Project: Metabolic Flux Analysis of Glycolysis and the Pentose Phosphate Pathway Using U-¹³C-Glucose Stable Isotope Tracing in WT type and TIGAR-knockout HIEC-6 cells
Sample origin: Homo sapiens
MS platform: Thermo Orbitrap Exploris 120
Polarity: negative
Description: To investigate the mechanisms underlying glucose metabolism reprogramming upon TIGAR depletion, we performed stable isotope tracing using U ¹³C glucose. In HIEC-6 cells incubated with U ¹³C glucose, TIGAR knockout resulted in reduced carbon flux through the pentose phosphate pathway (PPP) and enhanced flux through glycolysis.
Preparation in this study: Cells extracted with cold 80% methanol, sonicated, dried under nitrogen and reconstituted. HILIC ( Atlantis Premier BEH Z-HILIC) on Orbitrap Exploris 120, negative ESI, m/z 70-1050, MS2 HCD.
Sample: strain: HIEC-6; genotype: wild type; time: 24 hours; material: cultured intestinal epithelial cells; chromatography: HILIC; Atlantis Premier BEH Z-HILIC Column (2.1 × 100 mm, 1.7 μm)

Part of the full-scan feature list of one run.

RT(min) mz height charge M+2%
6.21 194.906 2.1e7 1 -
6.21 272.883 2.5e6 - -
6.22 116.929 1.3e7 - -
6.28 196.895 6.5e6 - -
6.28 216.854 2.1e7 - -
6.28 505.988 6.3e6 1 4
6.28 511.005 5.1e6 1 3
6.28 562.906 2.9e6 1 8
6.29 567.923 2.4e6 - -
6.29 217.854 4.9e6 - -
6.29 425.081 4.3e6 1 26
6.33 116.929 1.1e7 - -
6.35 134.895 9.6e6 - -
6.36 134.895 8.7e6 - -
6.38 116.929 1.2e7 - -
6.38 354.061 8.9e6 1 26
6.40 116.929 1.3e7 - -
6.40 134.895 1.0e7 - -
6.44 116.929 1.3e7 - -
6.47 116.929 1.3e7 1 -
6.49 134.895 8.8e6 - -
6.49 116.929 1.3e7 - -
6.52 134.895 9.3e6 - -
6.54 136.892 3.1e6 - -
6.54 234.976 2.7e6 - -
6.55 194.906 2.0e7 1 -
6.55 116.929 1.4e7 - -
6.57 116.929 1.2e7 - -
6.57 134.895 7.5e6 - -
6.61 668.063 3.2e6 1 -
6.61 611.145 1.5e7 1 -
6.61 613.152 7.5e6 1 -
6.61 305.069 3.6e6 2 -
6.61 667.064 2.9e6 - -
6.61 615.159 2.7e6 1 19
6.61 304.061 2.1e6 1 5
6.62 194.906 1.5e7 - -
6.62 196.895 2.2e6 - -
6.64 116.929 8.1e6 - -
6.65 216.854 1.2e7 - -
